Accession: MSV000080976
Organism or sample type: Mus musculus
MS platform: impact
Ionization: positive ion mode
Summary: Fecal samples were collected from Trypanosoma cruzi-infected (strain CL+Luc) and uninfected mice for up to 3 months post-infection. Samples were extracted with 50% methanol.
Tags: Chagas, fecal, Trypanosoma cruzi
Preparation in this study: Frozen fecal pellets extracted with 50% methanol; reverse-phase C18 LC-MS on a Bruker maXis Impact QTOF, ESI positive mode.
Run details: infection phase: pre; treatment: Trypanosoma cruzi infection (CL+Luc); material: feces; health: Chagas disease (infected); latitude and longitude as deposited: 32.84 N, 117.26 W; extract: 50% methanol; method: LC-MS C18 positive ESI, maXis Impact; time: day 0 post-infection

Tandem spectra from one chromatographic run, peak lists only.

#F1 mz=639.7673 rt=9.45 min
<peaks>
87.0502 = 43,
89.0630 = 39,
99.0842 = 48,
117.0951 = 130,
133.0891 = 60,
157.1080 = 58,
175.1367 = 90,
177.1190 = 41,
233.1770 = 57,
305.1583 = 38,
313.2017 = 44,
363.2022 = 42,
371.2471 = 36,
389.2536 = 125,
421.2428 = 41,
425.2726 = 45,
438.2860 = 42,
447.2959 = 126,
454.2857 = 48,
503.3177 = 35,
505.3352 = 128,
512.3300 = 40,
537.3283 = 37,
549.3674 = 41,
563.3790 = 107,
595.3650 = 42,
621.4190 = 101,
622.4308 = 44,
637.4357 = 116,
637.6855 = 153,
637.9329 = 109,
638.1882 = 86,
639.7615 = 1000
</peaks>

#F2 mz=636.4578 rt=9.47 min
<peaks>
87.0493 = 289,
89.0646 = 254,
99.0856 = 286,
117.0954 = 672,
133.0899 = 243,
157.1088 = 216,
157.1263 = 253,
175.1362 = 646,
177.1173 = 262,
233.1763 = 278,
255.1592 = 212,
305.1583 = 290,
313.2011 = 323,
331.2117 = 337,
363.1970 = 212,
371.2419 = 254,
389.2509 = 528,
409.2707 = 292,
438.2927 = 241,
447.2956 = 1000,
454.2875 = 292,
467.3070 = 249,
505.3359 = 686,
506.3386 = 306,
512.3296 = 230,
537.3295 = 223,
563.3771 = 583,
595.3737 = 333,
621.4227 = 662,
634.0818 = 480,
634.4215 = 740,
634.7518 = 492
</peaks>

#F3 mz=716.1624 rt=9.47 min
<peaks>
87.0490 = 256,
89.0642 = 314,
99.0854 = 374,
115.0790 = 520,
117.0955 = 1000,
133.0899 = 771,
151.0884 = 196,
157.1264 = 357,
166.0949 = 211,
175.1365 = 653,
177.1161 = 466,
233.1772 = 469,
291.2159 = 200,
389.2527 = 255,
391.2342 = 198,
405.2477 = 205,
435.2561 = 231,
447.2890 = 342,
463.2908 = 199,
505.3263 = 248,
523.3170 = 252,
563.3732 = 313,
593.3856 = 217,
609.3867 = 215,
637.4070 = 244,
681.4415 = 250,
683.4254 = 202,
695.4522 = 262,
696.4628 = 202,
709.4674 = 288,
711.4528 = 240,
712.4673 = 366,
712.8015 = 229,
713.1404 = 382,
713.4396 = 239,
714.1270 = 206
</peaks>

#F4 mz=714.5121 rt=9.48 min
<peaks>
87.0481 = 270,
89.0645 = 283,
99.0843 = 583,
115.0789 = 575,
117.0952 = 1000,
133.0895 = 842,
144.0805 = 291,
157.1266 = 496,
175.1356 = 809,
177.1150 = 408,
233.1798 = 246,
349.1848 = 234,
389.2564 = 290,
405.2499 = 291,
432.2673 = 226,
433.2808 = 312,
447.2855 = 324,
461.2918 = 241,
468.3010 = 240,
505.3318 = 297,
513.3201 = 228,
563.3729 = 439,
637.4191 = 231,
651.4266 = 272,
653.4067 = 233,
679.4554 = 329,
681.4303 = 236,
696.4703 = 261,
711.4429 = 296,
712.1342 = 480,
712.4644 = 583,
712.8004 = 485
</peaks>

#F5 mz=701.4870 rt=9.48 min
<peaks>
87.0502 = 116,
89.0640 = 129,
99.0848 = 167,
115.0797 = 133,
117.0949 = 287,
133.0890 = 197,
157.1261 = 110,
173.1028 = 67,
175.1365 = 192,
177.1168 = 111,
233.1772 = 125,
363.2029 = 64,
389.2521 = 77,
391.2326 = 81,
461.2910 = 76,
463.2912 = 67,
477.3014 = 113,
497.3204 = 68,
505.3356 = 81,
507.3174 = 63,
563.3774 = 73,
579.3771 = 90,
593.3898 = 80,
595.3687 = 70,
637.4196 = 64,
639.3956 = 69,
651.4327 = 104,
667.4241 = 80,
681.4471 = 72,
695.4572 = 98,
698.1321 = 105,
698.4548 = 1000,
698.7982 = 97,
698.9564 = 609,
699.4609 = 278,
699.9626 = 107
</peaks>

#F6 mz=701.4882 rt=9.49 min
<peaks>
87.0478 = 201,
89.0661 = 136,
99.0854 = 244,
108.0902 = 109,
115.0792 = 166,
117.0947 = 652,
133.0897 = 423,
157.1241 = 368,
175.1357 = 352,
177.1154 = 292,
233.1785 = 201,
361.2221 = 121,
389.2514 = 190,
391.2331 = 108,
419.2669 = 134,
447.2930 = 141,
476.2990 = 117,
491.3152 = 112,
505.3302 = 203,
521.3251 = 108,
563.3792 = 169,
593.3831 = 135,
623.4025 = 127,
651.4255 = 136,
667.4329 = 132,
681.4394 = 125,
695.4532 = 124,
697.4409 = 143,
698.1229 = 146,
698.4535 = 1000,
698.8032 = 146,
698.9525 = 907,
699.4545 = 309,
699.9556 = 205
</peaks>

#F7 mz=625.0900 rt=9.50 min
<peaks>
99.0851 = 43,
117.0948 = 139,
133.0889 = 59,
157.1064 = 49,
175.1361 = 81,
186.1264 = 33,
233.1800 = 55,
313.1999 = 61,
319.1770 = 33,
331.2077 = 48,
345.2109 = 39,
371.2438 = 36,
374.2249 = 35,
389.2508 = 132,
403.2528 = 34,
432.2676 = 72,
435.2575 = 67,
447.2932 = 151,
461.2887 = 43,
467.3085 = 32,
490.3168 = 47,
490.8105 = 38,
493.2980 = 47,
505.3345 = 107,
506.3428 = 33,
551.3439 = 52,
563.3752 = 100,
564.3825 = 35,
609.3843 = 45,
610.3885 = 36,
621.4201 = 90,
622.0286 = 162,
622.4210 = 51,
625.0853 = 1000
</peaks>

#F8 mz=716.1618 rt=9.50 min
<peaks>
87.0480 = 224,
89.0646 = 195,
99.0851 = 401,
115.0786 = 174,
117.0947 = 1000,
133.0903 = 462,
144.0809 = 307,
157.1250 = 349,
175.1368 = 874,
177.1160 = 314,
233.1774 = 223,
291.2197 = 151,
313.2038 = 153,
368.2134 = 181,
389.2518 = 329,
433.2735 = 231,
447.2954 = 439,
481.2664 = 210,
491.3092 = 182,
505.3311 = 320,
539.3031 = 171,
542.3431 = 175,
549.3527 = 201,
551.3500 = 149,
563.3759 = 254,
564.3777 = 160,
597.3477 = 213,
607.3998 = 162,
621.4229 = 301,
623.4018 = 149,
655.3940 = 162,
679.4635 = 226,
712.4603 = 595,
712.8047 = 662,
713.1307 = 476,
713.4318 = 345
</peaks>

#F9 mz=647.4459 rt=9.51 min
<peaks>
87.0485 = 282,
99.0844 = 285,
103.0438 = 321,
115.0803 = 294,
117.0954 = 1000,
133.0892 = 271,
157.1281 = 251,
175.1369 = 755,
233.1760 = 471,
313.1989 = 256,
389.2496 = 514,
391.1998 = 259,
409.2642 = 287,
433.2717 = 219,
438.2905 = 411,
447.2930 = 708,
449.2726 = 241,
505.3315 = 557,
507.2838 = 268,
554.3738 = 245,
563.3748 = 512,
621.4119 = 312,
624.7541 = 354,
625.0905 = 470,
625.4291 = 282,
639.3958 = 286,
644.0867 = 259,
644.7512 = 381,
647.4393 = 490
</peaks>

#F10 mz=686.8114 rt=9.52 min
<peaks>
87.0486 = 328,
89.0638 = 253,
99.0852 = 454,
115.0781 = 308,
117.0944 = 1000,
133.0891 = 508,
157.1263 = 581,
175.1362 = 612,
177.1147 = 368,
233.1774 = 319,
381.2415 = 199,
389.2475 = 223,
391.2322 = 199,
419.2625 = 205,
447.2901 = 194,
463.2884 = 242,
493.2998 = 192,
505.3310 = 200,
535.3499 = 257,
563.3668 = 238,
565.3555 = 236,
621.4145 = 188,
637.4109 = 245,
651.4297 = 198,
667.4244 = 229,
681.4401 = 253,
683.4394 = 310,
683.7897 = 391,
684.1232 = 310,
684.4551 = 225,
684.7163 = 260,
684.9614 = 698,
685.2140 = 988
</peaks>

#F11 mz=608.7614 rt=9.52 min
<peaks>
87.0495 = 355,
89.0648 = 274,
99.0846 = 331,
115.0796 = 267,
117.0950 = 1000,
133.0902 = 438,
157.1259 = 358,
175.1360 = 952,
177.1182 = 304,
233.1785 = 319,
313.2017 = 249,
331.2160 = 447,
371.2426 = 306,
381.2384 = 283,
389.2504 = 874,
391.2303 = 589,
409.2678 = 348,
410.2601 = 251,
429.2840 = 233,
439.2774 = 336,
447.2932 = 902,
448.2952 = 358,
449.2761 = 242,
497.8283 = 242,
505.3325 = 911,
507.3122 = 466,
563.3748 = 417,
564.3860 = 292,
565.3584 = 497,
605.4060 = 380,
605.7363 = 282
</peaks>

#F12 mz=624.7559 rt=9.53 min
<peaks>
81.0366 = 62,
99.0840 = 42,
115.0797 = 79,
117.0949 = 168,
133.0896 = 48,
157.1257 = 51,
175.1366 = 81,
186.1283 = 46,
233.1772 = 60,
313.1986 = 83,
331.2081 = 58,
371.2426 = 67,
377.2152 = 66,
380.2518 = 45,
389.2496 = 126,
403.2519 = 64,
432.2700 = 56,
435.2587 = 53,
438.2927 = 50,
447.2957 = 171,
461.2903 = 61,
490.3157 = 44,
493.2977 = 53,
505.3319 = 152,
506.3358 = 66,
548.3586 = 49,
551.3383 = 57,
563.3775 = 149,
609.3806 = 65,
621.4191 = 147,
622.0286 = 230,
622.4191 = 48,
623.0312 = 50,
624.7496 = 1000
</peaks>

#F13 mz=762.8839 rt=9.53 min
<peaks>
87.0481 = 381,
99.0849 = 279,
108.0907 = 288,
115.0799 = 311,
117.0943 = 1000,
133.0885 = 221,
157.1264 = 565,
166.1306 = 225,
175.1363 = 954,
186.1273 = 324,
233.1770 = 515,
313.1987 = 275,
380.2484 = 350,
389.2517 = 495,
409.2665 = 534,
409.7699 = 194,
438.2864 = 478,
438.7940 = 215,
447.2932 = 657,
448.2988 = 215,
467.3090 = 473,
467.8108 = 275,
496.3313 = 582,
496.8337 = 249,
505.3336 = 618,
525.3500 = 398,
525.8510 = 273,
554.3721 = 355,
563.3770 = 466,
583.3943 = 255,
612.4189 = 202,
621.4199 = 579,
679.4616 = 549,
680.4622 = 210,
737.5038 = 577,
738.5001 = 301
</peaks>

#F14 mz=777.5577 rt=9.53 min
<peaks>
87.0487 = 264,
99.0839 = 373,
115.0792 = 312,
117.0949 = 1000,
133.0907 = 217,
157.1052 = 203,
157.1261 = 414,
175.1360 = 719,
186.1283 = 332,
233.1784 = 479,
313.1988 = 146,
373.2374 = 138,
389.2531 = 346,
409.2670 = 163,
431.2841 = 155,
433.2802 = 192,
438.2879 = 185,
447.2921 = 438,
460.3006 = 188,
467.3117 = 151,
489.3246 = 241,
491.3160 = 197,
496.3326 = 191,
505.3344 = 504,
506.3440 = 144,
518.3433 = 214,
525.3538 = 219,
547.3636 = 159,
563.3740 = 315,
607.4004 = 172,
621.4187 = 337,
665.4453 = 172,
679.4605 = 262,
680.4673 = 144,
723.4924 = 144,
737.5038 = 286
</peaks>

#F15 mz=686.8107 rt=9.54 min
<peaks>
87.0480 = 382,
89.0640 = 235,
99.0848 = 383,
115.0791 = 208,
117.0946 = 729,
133.0893 = 412,
157.1272 = 177,
175.1371 = 485,
177.1141 = 265,
233.1777 = 304,
389.2498 = 316,
393.2112 = 145,
405.2491 = 135,
433.2772 = 160,
447.2903 = 322,
477.3054 = 143,
505.3363 = 341,
535.3449 = 137,
549.3610 = 167,
563.3733 = 299,
593.3931 = 151,
621.4166 = 247,
625.3792 = 151,
637.4128 = 149,
639.3990 = 143,
665.4413 = 163,
679.4617 = 265,
683.4431 = 381,
683.7857 = 261,
684.1200 = 221,
684.4620 = 305,
684.7148 = 272,
684.9656 = 871,
685.2141 = 1000
</peaks>

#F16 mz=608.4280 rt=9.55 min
<peaks>
87.0497 = 372,
115.0781 = 326,
117.0949 = 896,
133.0928 = 269,
157.1267 = 330,
175.1357 = 777,
177.1156 = 358,
186.1283 = 311,
233.1788 = 317,
313.1989 = 388,
331.2119 = 316,
371.2437 = 254,
380.2458 = 362,
381.2398 = 302,
389.2520 = 951,
390.2574 = 229,
391.2334 = 305,
409.2727 = 302,
410.2636 = 389,
433.2744 = 238,
439.2806 = 469,
447.2964 = 1000,
448.2979 = 263,
449.2700 = 492,
468.3031 = 347,
505.3357 = 792,
507.3133 = 434,
561.3630 = 256,
563.3766 = 477,
565.3561 = 432,
605.0665 = 608,
605.3942 = 363
</peaks>

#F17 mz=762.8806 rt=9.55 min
<peaks>
87.0487 = 237,
99.0847 = 469,
108.0905 = 268,
115.0798 = 360,
117.0946 = 1000,
133.0902 = 305,
157.1257 = 525,
175.1365 = 823,
177.1193 = 189,
186.1264 = 425,
233.1780 = 548,
291.2210 = 187,
313.2022 = 250,
371.2401 = 227,
380.2494 = 306,
389.2517 = 524,
409.2686 = 399,
409.7745 = 193,
438.2896 = 515,
438.7946 = 259,
447.2938 = 615,
467.3139 = 397,
467.8140 = 256,
496.3320 = 549,
496.8345 = 281,
505.3357 = 568,
525.3547 = 303,
525.8544 = 230,
554.3752 = 411,
554.8766 = 221,
563.3785 = 403,
621.4174 = 572,
679.4614 = 633,
680.4617 = 225,
737.5040 = 636,
738.5065 = 199
</peaks>

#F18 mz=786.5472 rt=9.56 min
<peaks>
87.0508 = 14,
99.0846 = 26,
115.0794 = 13,
117.0951 = 75,
157.1080 = 41,
157.1245 = 51,
175.1361 = 72,
186.1273 = 69,
206.1415 = 12,
215.1484 = 23,
233.1780 = 42,
244.1706 = 20,
273.1898 = 17,
313.2019 = 27,
331.2116 = 30,
371.2427 = 22,
389.2540 = 79,
390.2577 = 13,
445.2767 = 15,
447.2943 = 96,
448.2961 = 17,
505.3360 = 98,
506.3403 = 24,
561.3651 = 16,
563.3786 = 79,
564.3789 = 18,
619.4072 = 14,
621.4202 = 76,
622.4246 = 29,
679.4624 = 61,
680.4627 = 29,
737.5040 = 51,
738.5058 = 21,
764.1938 = 12,
764.8613 = 14,
786.5419 = 1000
</peaks>

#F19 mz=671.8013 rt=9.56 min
<peaks>
87.0485 = 502,
89.0644 = 315,
99.0846 = 482,
115.0793 = 366,
117.0947 = 1000,
133.0892 = 604,
157.1259 = 576,
175.1373 = 930,
177.1158 = 384,
233.1779 = 546,
371.2459 = 267,
389.2515 = 467,
391.2308 = 317,
405.2485 = 330,
419.2629 = 260,
446.2834 = 277,
447.2931 = 520,
463.2831 = 260,
468.3083 = 267,
491.3162 = 313,
505.3296 = 428,
563.3762 = 424,
593.3843 = 299,
621.4185 = 340,
623.3994 = 298,
637.4143 = 297,
651.4299 = 275,
667.4271 = 334,
668.4382 = 342,
668.7790 = 688,
669.1119 = 419,
669.4346 = 805,
669.9246 = 417
</peaks>

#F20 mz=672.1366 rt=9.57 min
<peaks>
87.0497 = 340,
89.0644 = 468,
99.0856 = 330,
115.0798 = 303,
117.0955 = 1000,
133.0903 = 445,
157.1270 = 352,
175.1375 = 572,
233.1786 = 311,
389.2528 = 547,
407.2271 = 213,
419.2636 = 272,
433.2777 = 268,
447.2908 = 526,
476.2963 = 201,
477.3055 = 226,
491.3207 = 224,
505.3353 = 378,
523.3105 = 224,
549.3690 = 224,
563.3774 = 425,
579.3653 = 223,
581.3533 = 212,
593.3907 = 232,
621.4202 = 363,
651.4330 = 231,
668.7752 = 445,
669.1118 = 371,
669.4351 = 396,
669.9345 = 406,
670.4386 = 344
</peaks>

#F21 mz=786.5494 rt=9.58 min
<peaks>
87.0494 = 16,
99.0849 = 29,
115.0796 = 23,
117.0949 = 83,
157.1091 = 32,
157.1245 = 34,
175.1366 = 69,
186.1276 = 46,
215.1488 = 17,
233.1781 = 35,
244.1688 = 16,
291.2215 = 12,
313.2010 = 22,
331.2123 = 25,
371.2415 = 18,
389.2550 = 76,
390.2570 = 22,
429.2840 = 15,
445.2782 = 12,
447.2960 = 117,
448.2982 = 31,
503.3186 = 16,
505.3345 = 101,
506.3391 = 25,
561.3589 = 14,
563.3785 = 90,
564.3808 = 28,
621.4214 = 90,
622.4222 = 23,
679.4628 = 78,
680.4616 = 27,
737.5065 = 49,
738.5114 = 24,
764.1984 = 19,
764.5370 = 20,
786.5428 = 1000
</peaks>

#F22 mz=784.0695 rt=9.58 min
<peaks>
99.0849 = 159,
115.0786 = 265,
117.0957 = 695,
137.1121 = 117,
157.1077 = 203,
157.1263 = 300,
175.1361 = 581,
186.1284 = 329,
233.1774 = 388,
273.1895 = 112,
313.2007 = 219,
331.2107 = 197,
389.2545 = 493,
447.2954 = 663,
448.2987 = 184,
503.3233 = 178,
505.3364 = 568,
506.3405 = 219,
561.3640 = 120,
563.3763 = 559,
564.3841 = 175,
621.4218 = 439,
622.4220 = 138,
679.4587 = 438,
680.4651 = 168,
737.5002 = 345,
738.5092 = 162,
764.5308 = 185,
764.8649 = 152,
780.2061 = 263,
780.5321 = 135,
780.8502 = 833,
781.1842 = 1000,
781.5209 = 792,
781.8538 = 396,
782.1888 = 125
</peaks>

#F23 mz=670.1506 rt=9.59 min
<peaks>
87.0491 = 263,
89.0656 = 175,
99.0855 = 297,
115.0798 = 329,
117.0950 = 1000,
133.0889 = 335,
157.1265 = 312,
175.1362 = 602,
177.1162 = 232,
233.1768 = 454,
349.1853 = 219,
375.2381 = 182,
377.2152 = 195,
380.2412 = 184,
389.2486 = 448,
407.2297 = 207,
433.2787 = 183,
446.2832 = 182,
447.2911 = 619,
453.2951 = 173,
476.2983 = 220,
491.3166 = 193,
505.3356 = 556,
506.3379 = 188,
549.3603 = 234,
563.3721 = 449,
581.3536 = 179,
607.4019 = 194,
621.4138 = 349,
639.3986 = 281,
668.1040 = 741,
668.4391 = 757
</peaks>

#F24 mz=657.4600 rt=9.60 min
<peaks>
87.0487 = 244,
89.0645 = 306,
99.0850 = 599,
115.0777 = 382,
117.0940 = 1000,
133.0893 = 652,
157.1256 = 424,
175.1361 = 856,
233.1759 = 299,
347.2025 = 256,
389.2503 = 520,
391.2340 = 226,
405.2530 = 291,
417.2660 = 248,
419.2628 = 327,
433.2792 = 309,
447.2929 = 634,
463.2869 = 266,
477.2997 = 262,
483.3049 = 224,
490.3145 = 222,
505.3351 = 472,
507.3166 = 225,
512.3267 = 279,
535.3436 = 319,
563.3746 = 449,
593.3904 = 226,
595.3649 = 295,
621.4176 = 452,
637.4099 = 314,
651.4360 = 234,
653.4114 = 222,
654.0998 = 351,
654.4284 = 414,
654.7726 = 239
</peaks>

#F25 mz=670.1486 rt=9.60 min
<peaks>
87.0484 = 269,
89.0642 = 271,
99.0852 = 285,
115.0789 = 229,
117.0952 = 772,
133.0900 = 350,
157.1250 = 413,
175.1370 = 650,
177.1179 = 239,
233.1775 = 270,
313.1970 = 178,
331.2072 = 196,
349.1824 = 320,
389.2487 = 673,
409.2702 = 238,
419.2612 = 194,
433.2787 = 164,
447.2934 = 539,
476.3007 = 185,
477.2985 = 170,
505.3312 = 534,
506.3381 = 210,
523.3104 = 182,
563.3816 = 457,
581.3510 = 258,
621.4182 = 387,
639.3951 = 273,
668.1030 = 730,
668.4380 = 1000
</peaks>

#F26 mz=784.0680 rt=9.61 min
<peaks>
99.0842 = 203,
115.0794 = 220,
117.0946 = 712,
157.1082 = 207,
157.1256 = 198,
175.1356 = 433,
186.1282 = 195,
215.1487 = 141,
233.1765 = 331,
313.1991 = 130,
331.2102 = 129,
389.2509 = 403,
447.2938 = 548,
448.2976 = 164,
503.3226 = 120,
505.3351 = 543,
506.3363 = 125,
561.3613 = 132,
563.3777 = 471,
564.3843 = 141,
621.4188 = 382,
622.4239 = 195,
679.4593 = 319,
680.4700 = 112,
737.4986 = 276,
738.5083 = 144,
764.1952 = 138,
764.5243 = 270,
764.8559 = 129,
780.2042 = 327,
780.5345 = 189,
780.8466 = 666,
781.1829 = 1000,
781.5181 = 694,
781.8544 = 307,
782.1873 = 148
</peaks>

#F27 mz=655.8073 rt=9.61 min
<peaks>
87.0500 = 242,
99.0865 = 353,
117.0945 = 1000,
133.0895 = 697,
157.1253 = 330,
175.1365 = 792,
177.1164 = 326,
186.1256 = 238,
233.1776 = 645,
313.2010 = 206,
331.2085 = 253,
363.1987 = 357,
371.2454 = 222,
389.2519 = 664,
409.2692 = 229,
421.2444 = 358,
425.2675 = 209,
432.2713 = 203,
447.2932 = 672,
454.2786 = 314,
479.2902 = 221,
483.3034 = 254,
491.3178 = 300,
505.3341 = 654,
512.3256 = 285,
537.3227 = 217,
545.3713 = 273,
549.3593 = 211,
563.3743 = 425,
595.3645 = 284,
621.4175 = 412,
653.4183 = 613,
653.7617 = 534,
654.0950 = 453
</peaks>

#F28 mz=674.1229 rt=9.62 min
<peaks>
87.0488 = 63,
89.0648 = 70,
115.0782 = 54,
117.0946 = 174,
133.0906 = 66,
157.1266 = 58,
175.1368 = 117,
186.1269 = 51,
233.1779 = 78,
313.2030 = 54,
331.2084 = 73,
349.1836 = 76,
360.2138 = 54,
371.2409 = 70,
389.2512 = 157,
407.2257 = 59,
409.2684 = 67,
418.2605 = 57,
447.2923 = 235,
465.2661 = 47,
476.2971 = 60,
503.3204 = 49,
505.3271 = 137,
563.3721 = 163,
592.3856 = 56,
621.4161 = 129,
622.4240 = 47,
639.3881 = 73,
674.1170 = 1000
</peaks>

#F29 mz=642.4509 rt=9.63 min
<peaks>
87.0480 = 329,
89.0640 = 258,
99.0845 = 555,
115.0786 = 367,
117.0952 = 875,
133.0909 = 345,
157.1251 = 602,
175.1371 = 725,
186.1297 = 285,
233.1771 = 298,
361.2224 = 264,
389.2505 = 544,
432.2703 = 245,
447.2924 = 572,
463.2887 = 262,
477.3029 = 289,
490.3115 = 261,
505.3315 = 556,
521.3303 = 285,
563.3712 = 298,
579.3690 = 291,
609.3789 = 288,
621.4158 = 350,
637.4142 = 344,
638.9183 = 310,
639.1626 = 735,
639.4181 = 1000,
639.7600 = 281,
640.4112 = 659,
640.9059 = 315
</peaks>

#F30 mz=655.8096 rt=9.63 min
<peaks>
99.0855 = 286,
115.0795 = 465,
117.0947 = 966,
133.0900 = 361,
157.1085 = 239,
157.1253 = 438,
175.1358 = 1000,
177.1161 = 228,
186.1259 = 324,
233.1766 = 483,
255.1588 = 230,
313.2001 = 357,
331.2095 = 333,
363.1984 = 452,
380.2492 = 234,
389.2513 = 638,
396.2430 = 355,
409.2690 = 228,
421.2400 = 321,
425.2702 = 265,
447.2930 = 951,
448.2943 = 237,
454.2820 = 376,
479.2859 = 239,
483.3062 = 296,
505.3346 = 702,
512.3237 = 342,
537.3294 = 329,
541.3499 = 259,
563.3742 = 746,
595.3664 = 337,
607.4045 = 256,
621.4182 = 454,
653.4221 = 883,
653.7651 = 894,
654.0950 = 946
</peaks>
